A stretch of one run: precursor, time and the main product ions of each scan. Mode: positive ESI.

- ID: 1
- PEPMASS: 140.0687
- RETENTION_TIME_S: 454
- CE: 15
peak_mz	Intensity
123.0921	100.0

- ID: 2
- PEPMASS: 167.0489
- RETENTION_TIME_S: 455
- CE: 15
peak_mz	Intensity
167.0500	96.5
165.0543	27.6
155.0784	24.1
139.1204	32.8
137.1022	37.9
128.0645	100.0
126.0257	61.9
126.0220	34.7
121.0072	31.0

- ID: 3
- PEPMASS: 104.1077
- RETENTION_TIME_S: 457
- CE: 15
peak_mz	Intensity
104.1075	100.0
102.2129	2.5
101.8293	3.5
101.4160	1.2
100.8904	1.7

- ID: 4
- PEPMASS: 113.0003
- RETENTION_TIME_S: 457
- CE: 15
peak_mz	Intensity
112.9980	100.0
106.3744	22.7
105.3434	18.9

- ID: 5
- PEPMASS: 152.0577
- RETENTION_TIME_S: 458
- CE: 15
peak_mz	Intensity
152.0567	88.8
141.0734	22.6
136.0316	32.3
136.0153	29.1
135.0284	79.2
134.0449	100.0
111.0658	71.2
110.0339	59.9

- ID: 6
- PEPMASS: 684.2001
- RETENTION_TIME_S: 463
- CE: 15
peak_mz	Intensity
630.2845	12.4
435.9820	53.7
430.0847	13.3
429.0887	45.8
419.7281	13.4
355.0679	40.4
342.0168	18.0
342.0083	12.3
341.0181	100.0
312.9613	14.9
310.9690	54.7
310.9588	17.3
285.0089	13.0
281.0503	28.0
267.9985	17.0
267.0030	14.2
225.0428	10.9
221.0848	51.8
207.0333	48.2
185.9583	13.4
149.0440	13.2
147.0674	19.5

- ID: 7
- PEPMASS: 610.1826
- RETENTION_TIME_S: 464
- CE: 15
peak_mz	Intensity
436.0039	24.2
435.9780	16.0
402.9555	18.2
401.9758	22.3
384.9573	20.0
377.2260	16.7
357.0643	31.3
356.0822	16.4
355.0735	100.0
355.0639	59.6
282.0604	15.8
282.0496	16.3
281.0486	61.4
268.9968	16.4
268.0078	19.1
267.9964	23.6
266.9980	63.6
221.0925	15.9
221.0852	76.5
185.0389	19.0
149.0450	20.8
147.0668	33.1

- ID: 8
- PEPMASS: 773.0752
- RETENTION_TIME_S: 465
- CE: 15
peak_mz	Intensity
523.0461	17.7
400.0279	6.4
398.0323	55.3
274.0223	4.1
273.0185	65.1
148.0043	100.0

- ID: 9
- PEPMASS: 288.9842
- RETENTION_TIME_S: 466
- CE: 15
peak_mz	Intensity
288.9879	7.3
288.9811	4.7
270.2861	4.2
181.9816	7.9
167.9592	4.2
166.0858	4.3
164.9756	7.3
164.9685	10.0
163.9698	100.0
119.0741	4.0
119.0503	5.9
100.0067	8.8

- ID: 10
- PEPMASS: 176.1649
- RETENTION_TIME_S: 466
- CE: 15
peak_mz	Intensity
161.9553	72.9
146.0883	83.3
131.0656	54.1
130.0664	100.0
117.0598	37.8
108.0381	45.9
107.0342	97.3

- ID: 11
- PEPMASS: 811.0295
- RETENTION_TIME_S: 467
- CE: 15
peak_mz	Intensity
560.9980	7.5
437.9869	8.3
435.9844	68.6
312.9732	5.2
310.9707	77.1
187.9606	5.8
187.9558	7.8
185.9606	100.0

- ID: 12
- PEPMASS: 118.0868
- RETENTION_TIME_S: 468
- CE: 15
peak_mz	Intensity
118.0870	100.0
109.0531	17.2
103.9880	27.2
100.0598	40.2

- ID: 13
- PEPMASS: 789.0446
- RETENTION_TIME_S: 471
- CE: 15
peak_mz	Intensity
539.0161	10.2
416.0038	7.2
415.9925	7.3
415.0006	7.7
413.9978	100.0
290.9785	4.8
288.9842	59.3
165.9750	6.1
163.9787	36.9

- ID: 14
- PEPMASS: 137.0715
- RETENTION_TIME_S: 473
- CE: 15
peak_mz	Intensity
137.0721	100.0
135.0543	2.1
124.0623	1.7
119.0612	4.8
110.1158	1.8
110.0612	4.2
110.0353	1.9
108.0439	2.1
106.0298	2.6
104.0336	5.5

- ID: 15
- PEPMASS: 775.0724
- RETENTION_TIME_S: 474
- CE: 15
peak_mz	Intensity
525.0449	12.1
525.0303	4.1
524.0473	9.1
523.0477	7.8
401.0259	5.9
400.0310	30.6
399.0393	6.6
399.0286	6.5
398.0320	40.8
275.0157	15.1
274.0237	6.0
273.0188	67.0
150.0000	20.6
149.0100	6.6
148.0041	100.0

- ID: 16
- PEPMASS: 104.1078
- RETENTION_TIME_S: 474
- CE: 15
peak_mz	Intensity
104.1410	8.2
104.1079	100.0

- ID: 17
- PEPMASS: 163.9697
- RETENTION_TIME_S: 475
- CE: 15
peak_mz	Intensity
150.0223	60.0
145.1135	60.0
139.1227	92.0
123.0712	68.0
120.1057	100.0

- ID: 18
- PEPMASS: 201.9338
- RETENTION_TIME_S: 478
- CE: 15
peak_mz	Intensity
178.0837	8.1
174.0672	4.1
168.0673	14.1
163.9697	100.0
163.0653	5.9
162.0900	5.4
161.0951	7.3
160.0285	5.1
154.0451	5.4
143.0478	5.7
140.0478	9.2
133.0746	4.6
127.0383	11.4
119.0529	5.7
118.0658	5.4
109.0398	4.1
106.0554	5.1
104.1257	5.1

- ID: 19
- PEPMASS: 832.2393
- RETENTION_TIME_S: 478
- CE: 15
peak_mz	Intensity
832.2375	9.2
357.0730	14.4
357.0588	9.9
356.0701	26.1
355.0690	100.0
342.0210	7.5
341.0149	20.4
332.9585	12.2
327.9630	5.6
326.9648	7.6
283.0486	6.5
282.0523	12.0
281.0563	16.1
281.0495	39.5
267.0003	26.0
223.0862	11.9
222.0878	6.8
221.0851	32.0
207.0321	9.8
185.9589	7.4
149.0423	6.3
147.0658	23.3

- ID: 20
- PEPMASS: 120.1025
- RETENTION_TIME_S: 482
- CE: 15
peak_mz	Intensity
120.1026	11.7
120.0995	4.8
103.0930	5.2
102.0921	100.0

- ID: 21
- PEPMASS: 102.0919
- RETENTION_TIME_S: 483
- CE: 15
peak_mz	Intensity
100.4209	100.0

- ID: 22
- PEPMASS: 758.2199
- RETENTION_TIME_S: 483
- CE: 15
peak_mz	Intensity
430.0857	10.1
429.0857	10.9
356.0724	11.6
355.0663	14.5
343.0170	19.6
342.0179	18.5
341.0272	9.8
341.0157	38.8
326.9670	26.9
283.0486	21.9
282.0514	34.1
281.0546	68.5
281.0481	100.0
267.9999	10.3
265.0229	11.3
221.0858	18.9
221.0811	23.1
207.0321	15.6
201.9344	8.0
184.0746	25.7
149.0438	10.5
147.0657	58.8

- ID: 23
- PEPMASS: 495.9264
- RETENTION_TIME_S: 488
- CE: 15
peak_mz	Intensity
436.0643	12.2
410.2672	10.8
381.1580	8.8
378.1604	11.0
361.9851	10.5
333.0184	10.5
313.2734	12.5
268.0928	13.6
223.9906	17.6
222.0830	15.3
203.9394	10.9
203.9315	10.0
201.9362	18.1
201.9277	11.4
185.9589	91.2
184.0734	100.0
167.0734	12.2
166.0634	13.0
163.9700	30.9
124.0659	22.9
123.0119	12.7
104.1080	42.0

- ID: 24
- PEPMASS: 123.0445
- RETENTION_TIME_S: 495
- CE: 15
peak_mz	Intensity
123.0539	41.4
123.0442	100.0

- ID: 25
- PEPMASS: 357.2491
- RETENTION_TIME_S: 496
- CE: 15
peak_mz	Intensity
357.2486	100.0
298.1766	6.9
269.1616	4.4
269.1566	4.7
268.3006	19.6
243.0683	4.9
230.1555	9.9
229.1538	48.4
226.1571	4.0
223.0740	4.3
207.1125	10.7
179.1178	21.4
169.0966	4.6
168.0910	10.2
156.1050	6.1
156.0991	7.1
151.1257	3.9
142.0865	10.4
134.1171	7.0
130.0882	4.2
124.0778	6.0
110.0980	4.3

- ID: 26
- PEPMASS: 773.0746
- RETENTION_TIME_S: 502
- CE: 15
peak_mz	Intensity
523.0475	19.8
400.0299	5.3
398.0328	48.0
273.0186	54.2
148.0045	100.0

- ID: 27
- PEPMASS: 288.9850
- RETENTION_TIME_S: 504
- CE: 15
peak_mz	Intensity
288.9824	4.2
230.1402	9.1
204.1005	6.9
181.9789	6.6
164.9754	4.1
163.9700	100.0
147.0442	4.7
122.0690	4.3

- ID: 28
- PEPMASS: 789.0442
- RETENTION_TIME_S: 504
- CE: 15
peak_mz	Intensity
539.0255	6.3
539.0111	8.2
416.0012	6.1
415.9902	5.6
414.9976	7.6
413.9980	100.0
290.9792	4.0
288.9845	57.2
163.9778	39.0

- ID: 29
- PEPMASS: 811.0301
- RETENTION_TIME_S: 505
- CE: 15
peak_mz	Intensity
437.9892	7.6
435.9934	20.3
435.9856	28.9
435.9761	21.6
312.9763	5.4
312.9676	9.5
311.9750	4.8
310.9728	70.0
187.9550	9.7
185.9603	100.0

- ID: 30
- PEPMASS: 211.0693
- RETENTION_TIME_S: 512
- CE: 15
peak_mz	Intensity
198.0263	84.3
195.0716	38.6
194.0351	47.4
183.0785	100.0
182.1083	49.2
182.0948	73.8
178.0710	77.3
171.0008	43.9
169.1856	42.2
169.0777	65.0
167.0847	43.9
153.0886	86.1
150.0937	42.2
134.0581	38.6
125.0167	39.9
124.9994	94.8
123.0622	36.9
119.0619	59.7
116.0359	36.9
114.0550	50.9
110.0780	77.3
110.0478	47.4

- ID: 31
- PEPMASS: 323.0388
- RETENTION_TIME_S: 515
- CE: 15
peak_mz	Intensity
323.0358	100.0
317.9845	55.3
255.9118	98.9
251.1694	67.0
226.9199	70.2
194.8663	50.0
191.1143	54.2
186.2184	58.5
181.0124	48.9
176.0712	55.3
159.0950	45.8
157.0894	45.8
137.0146	50.1
130.0676	68.1
122.9147	50.0
122.0596	47.9
120.0808	52.1
120.0726	84.0
114.8910	45.8
110.0747	70.7
107.0490	44.7
101.1071	50.0

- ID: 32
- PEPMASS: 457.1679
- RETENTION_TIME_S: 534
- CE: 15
peak_mz	Intensity
326.1101	9.7
310.1156	13.2
230.0963	20.4
186.1062	42.9
185.0970	24.3
184.0907	100.0
127.0331	30.3
113.1079	9.3

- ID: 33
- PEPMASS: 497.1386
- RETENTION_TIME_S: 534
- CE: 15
peak_mz	Intensity
270.0488	10.8
269.0537	10.4
268.0516	100.0
224.0622	8.1
209.0386	6.0
208.9774	4.9
194.0148	5.3
186.1064	23.5
180.9835	16.0
164.9889	24.9
127.0330	6.6

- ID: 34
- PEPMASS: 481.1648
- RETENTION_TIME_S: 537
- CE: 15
peak_mz	Intensity
254.0736	4.7
253.0799	10.1
252.0776	100.0
208.0882	22.6
193.0648	17.2
193.0042	5.3
187.1092	7.6
186.1063	70.0
179.0439	4.1
178.0412	59.7
165.0096	28.6
149.0149	19.8
127.0328	18.0

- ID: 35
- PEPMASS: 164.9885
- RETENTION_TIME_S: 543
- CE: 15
peak_mz	Intensity
151.0174	65.3
146.0813	46.9
139.0533	100.0
138.1190	65.3
137.0223	71.3
136.0849	57.1
135.0289	44.9
124.0783	49.0
120.0696	32.6
120.0546	36.7
118.0883	53.1
109.0872	30.6

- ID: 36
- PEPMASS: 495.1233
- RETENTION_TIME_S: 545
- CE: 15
peak_mz	Intensity
410.0545	8.1
408.0549	42.8
393.0601	7.2
392.0615	29.6
376.9757	10.4
322.9836	9.6
320.9870	43.4
306.9893	14.1
305.9954	8.6
304.9930	62.1
270.0494	7.4
269.0547	9.2
268.0511	100.0
224.0627	12.1
223.0541	14.1
222.0469	13.5
207.0230	51.5
186.1065	31.6
180.9839	24.1
164.9890	53.8
163.9803	6.9
127.0330	13.5

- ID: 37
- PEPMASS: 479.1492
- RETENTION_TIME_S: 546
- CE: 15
peak_mz	Intensity
392.0834	18.9
376.0865	27.6
348.0887	12.3
317.0214	10.3
305.0179	14.9
305.0060	9.1
290.0227	14.5
289.0176	100.0
253.0803	8.0
252.0803	12.8
252.0743	16.0
208.0891	9.9
208.0805	7.2
207.0829	8.5
192.0552	10.3
191.0502	68.3
186.1101	16.5
186.1018	8.8
178.0401	11.5
165.0108	8.0
164.0046	7.8
149.0163	42.3

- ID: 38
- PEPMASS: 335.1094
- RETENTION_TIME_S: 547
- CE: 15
peak_mz	Intensity
318.2403	89.0
276.0110	46.9
274.1841	46.9
244.0266	46.9
242.2750	46.8
201.0816	48.4
200.0947	53.1
190.0854	46.7
185.0688	64.1
180.0907	45.3
177.0818	48.4
162.0584	57.8
150.0910	56.2
145.0599	100.0
136.0634	65.6
134.0625	53.1
133.0316	92.2
131.0242	48.4
130.0647	45.3
129.0679	85.9
120.0821	89.1
111.0455	54.7

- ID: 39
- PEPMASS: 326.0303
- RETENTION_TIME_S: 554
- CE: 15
peak_mz	Intensity
290.0103	37.1
271.9952	5.9
242.9934	12.0
241.9884	100.0
188.0953	5.5
184.0855	4.2
163.9781	7.7
145.9047	5.8
123.0470	5.4
112.0380	4.2
110.0620	4.3

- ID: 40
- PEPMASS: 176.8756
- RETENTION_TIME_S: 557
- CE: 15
peak_mz	Intensity
176.8754	100.0
169.9796	19.7
152.0597	17.4
150.0536	15.1
134.0893	20.5
108.0566	12.9

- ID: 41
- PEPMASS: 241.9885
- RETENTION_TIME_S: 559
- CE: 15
peak_mz	Intensity
209.0723	37.0
196.0970	25.9
184.0956	35.2
184.0866	100.0
182.0517	51.8
166.0702	48.0
149.1089	27.8
141.0137	43.8
139.0402	42.6
138.0758	53.7
136.0608	25.9
128.0661	55.3
117.1057	27.8
116.1073	27.8
115.0524	31.5
113.1093	85.2
112.0404	48.1
110.0840	27.8
109.0371	48.1
106.0658	43.9

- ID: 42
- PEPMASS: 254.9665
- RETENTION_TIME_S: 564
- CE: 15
peak_mz	Intensity
237.0848	68.9
201.0477	51.1
198.1267	57.8
197.1331	37.8
169.1395	44.4
167.0490	66.7
166.0527	37.8
152.0613	31.1
151.0863	77.8
144.0822	48.9
129.0707	42.2
127.0514	100.0
124.0238	31.1
114.0755	37.8

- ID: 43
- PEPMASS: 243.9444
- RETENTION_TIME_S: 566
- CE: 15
peak_mz	Intensity
238.9595	36.7
238.8919	38.0
235.0602	75.9
225.7977	72.2
207.1547	45.6
196.1425	58.3
194.2385	57.0
189.1406	43.0
179.2053	38.0
177.8556	41.8
171.1953	41.8
157.8189	100.0
146.1896	51.9
141.8845	57.0
140.8611	39.2
129.8739	41.8
122.9127	36.7
120.9002	42.9
108.9891	58.3
106.8909	45.6
106.8618	96.2
102.9122	48.1

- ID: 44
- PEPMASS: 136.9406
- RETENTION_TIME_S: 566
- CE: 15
peak_mz	Intensity
134.8791	100.0
122.6461	57.7
110.0593	96.1
101.9636	53.9

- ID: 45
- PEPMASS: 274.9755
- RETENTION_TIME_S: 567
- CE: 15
peak_mz	Intensity
234.0374	6.7
230.1432	30.8
214.1105	12.1
204.7981	9.6
202.0543	9.2
201.0474	100.0
199.0357	18.8
194.0867	11.2
192.0714	22.5
187.0862	41.7
184.1069	7.1
183.0359	26.2
173.0536	11.7
173.0448	10.0
171.0378	25.1
171.0333	14.5
153.0669	10.8
130.0861	8.7
109.0828	9.2

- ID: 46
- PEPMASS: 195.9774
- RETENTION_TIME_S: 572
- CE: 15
peak_mz	Intensity
164.9933	100.0
157.7544	45.7
123.0557	79.8
110.0711	45.7

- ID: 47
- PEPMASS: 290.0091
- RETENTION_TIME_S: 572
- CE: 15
peak_mz	Intensity
234.1233	51.3
218.0847	50.7
195.9827	76.9
195.9288	46.1
169.0371	48.7
144.0802	100.0
129.0647	50.4
128.0141	50.9
108.0127	42.4

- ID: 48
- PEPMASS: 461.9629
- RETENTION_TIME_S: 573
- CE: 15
peak_mz	Intensity
365.9895	7.9
365.9784	6.1
363.9877	39.7
306.0264	4.2
281.9006	7.2
245.9398	17.6
243.9432	100.0

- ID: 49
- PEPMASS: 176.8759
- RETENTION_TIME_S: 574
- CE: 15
peak_mz	Intensity
176.8754	100.0
170.0338	12.7
169.7946	26.7
166.0237	20.8
165.1098	20.3
147.1822	15.7
139.9281	13.6
139.8910	15.3
138.8401	14.8
137.8178	15.7
133.0044	13.6
127.0588	14.4
124.8397	23.7
123.0025	15.3
122.0723	14.8
121.9437	25.0
121.1407	12.7
114.8420	19.9
114.0952	12.7
110.9949	13.1
109.8878	12.7
104.0515	12.3

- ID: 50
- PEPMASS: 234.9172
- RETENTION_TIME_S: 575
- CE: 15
peak_mz	Intensity
220.2070	36.5
198.5978	100.0
196.0685	78.8
189.7015	26.9
150.6761	40.4
112.0382	57.7

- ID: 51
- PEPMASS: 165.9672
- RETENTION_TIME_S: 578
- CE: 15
peak_mz	Intensity
152.0711	72.6
150.8741	85.5
150.1472	100.0
150.1311	66.1
149.9287	61.3
148.8264	74.2
146.1249	72.6
145.1700	77.4
139.0032	58.1
137.0050	70.9
132.9339	51.6
130.1321	56.4
130.0152	70.9
127.8769	61.3
126.1393	79.1
115.9657	77.4
114.0599	53.2
114.0457	79.1
110.0780	70.8
105.0009	62.9
102.1082	48.4
100.0734	56.4

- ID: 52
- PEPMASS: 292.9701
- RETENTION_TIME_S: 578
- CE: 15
peak_mz	Intensity
273.7076	5.2
244.0643	8.1
230.1021	4.6
212.0979	6.2
201.1436	9.4
195.9750	4.9
167.9654	6.8
165.9663	100.0
164.0094	9.1
121.1407	7.2
104.1088	4.6
104.0520	5.5
103.0941	5.5

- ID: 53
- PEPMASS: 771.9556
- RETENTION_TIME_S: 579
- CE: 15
peak_mz	Intensity
419.9738	19.0
294.9684	7.7
292.9703	43.5
176.8752	14.5
167.9644	9.8
165.9672	100.0

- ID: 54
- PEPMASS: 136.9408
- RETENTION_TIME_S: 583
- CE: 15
peak_mz	Intensity
135.0315	27.4
134.9529	33.6
134.8393	56.8
133.1370	43.2
132.0514	29.5
131.8431	68.4
127.0796	35.8
125.0346	27.4
122.9926	55.8
120.9461	24.2
119.0354	41.0
118.8947	23.2
116.8750	28.4
115.1430	47.4
114.8406	27.2
112.8542	100.0
109.0805	55.8
105.8685	81.1
104.1290	42.1
104.1211	24.2
101.1255	23.8
100.0078	26.3

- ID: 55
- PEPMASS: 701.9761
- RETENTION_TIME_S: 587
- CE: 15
peak_mz	Intensity
701.9752	100.0
568.9259	0.7
566.9198	2.5
508.6694	2.1
507.0550	3.9
461.9350	2.0
454.8851	1.2
452.8889	6.0
452.6986	5.7
372.9279	1.3
334.9684	4.7
316.9583	6.8
214.8500	0.8
212.8522	3.1
178.8736	3.0
176.8759	17.8
174.8960	1.8
156.8857	1.9

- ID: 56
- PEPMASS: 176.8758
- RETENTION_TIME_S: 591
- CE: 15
peak_mz	Intensity
176.8739	100.0
172.8668	43.1
168.1995	43.1
164.0100	26.4
154.1652	31.9
154.0717	38.8
153.9026	29.2
150.1659	38.9
145.9796	26.4
138.9041	50.0
134.1214	36.1
130.9662	45.8
128.9580	45.8
127.0688	28.7
122.9054	37.1
121.0734	29.2
113.8475	29.2
112.0107	47.2
111.0704	31.9
104.9899	30.6
104.9420	29.2
100.9668	38.9

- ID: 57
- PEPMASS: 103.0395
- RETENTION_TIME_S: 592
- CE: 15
peak_mz	Intensity
103.1030	100.0

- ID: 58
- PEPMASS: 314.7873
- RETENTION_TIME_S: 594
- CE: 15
peak_mz	Intensity
178.8742	32.4
176.8763	100.0
139.0735	5.9

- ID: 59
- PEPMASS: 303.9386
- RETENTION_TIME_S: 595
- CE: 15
peak_mz	Intensity
301.1513	6.1
282.1847	5.4
272.9805	10.7
272.2194	4.7
257.8427	6.5
256.7736	9.0
245.9141	5.4
244.2910	7.5
243.9153	18.1
215.1832	4.9
213.2397	12.6
212.2377	100.0
211.1002	5.1
199.1371	10.1
188.7881	4.9
188.1470	6.0
179.0306	7.1
171.9184	4.9
136.0896	6.0
125.0594	8.9
123.8399	6.0
118.0907	5.4

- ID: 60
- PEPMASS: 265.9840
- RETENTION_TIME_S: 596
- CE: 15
peak_mz	Intensity
228.7832	50.7
222.0995	84.9
209.0619	26.0
206.9944	35.6
206.1352	30.1
202.0715	41.1
191.1054	46.6
188.0417	53.4
180.0344	58.9
173.0746	34.3
170.0690	31.5
167.1502	31.5
157.1003	24.7
153.1039	28.8
149.0731	34.3
127.0358	79.4
126.0383	26.0
123.0685	30.1
122.0727	100.0
120.0704	26.0
101.0179	40.7
100.0778	36.7

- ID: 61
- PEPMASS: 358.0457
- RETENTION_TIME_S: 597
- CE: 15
peak_mz	Intensity
332.1575	9.9
274.3018	9.9
269.3015	25.8
269.1513	11.2
268.9540	11.9
268.2980	100.0
257.8880	9.9
244.9004	15.3
238.0546	14.3
237.1303	11.9
219.1154	13.9
207.1516	10.2
206.1291	11.9
195.9736	16.4
188.0931	9.5
167.0256	31.9
156.0995	11.2
155.1171	11.2
138.1340	11.2
127.0319	17.7
119.0803	9.5
106.0637	13.9

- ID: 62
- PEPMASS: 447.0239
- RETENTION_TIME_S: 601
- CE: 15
peak_mz	Intensity
447.0234	100.0
428.2829	13.7
419.9409	39.2
419.9313	13.2
392.1988	17.9
387.9772	20.4
382.9911	15.8
354.2213	15.5
288.0941	15.8
265.9082	20.9
250.9791	11.9
244.9729	11.9
240.1331	13.3
229.1324	12.3
220.9742	16.9
187.1112	16.1
178.8720	31.2
176.8754	52.6
173.1065	23.2
170.9704	12.6
149.0239	14.1
120.0807	13.7

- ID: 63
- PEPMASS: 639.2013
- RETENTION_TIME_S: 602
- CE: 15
peak_mz	Intensity
639.2078	41.4
639.1931	17.7
543.2219	9.6
542.2310	25.2
542.2156	7.8
541.2234	100.0
523.2186	16.0
440.1605	8.8
439.1634	6.7
439.1539	6.3
429.1707	7.4
412.1431	21.3
358.1386	7.2
263.1005	9.1
263.0916	10.6
261.1295	13.9
261.1207	5.9
176.8764	12.8
167.0941	7.1
149.0809	11.7
123.0773	6.5
122.0723	26.2

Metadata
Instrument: Waters SYNAPT G2-S
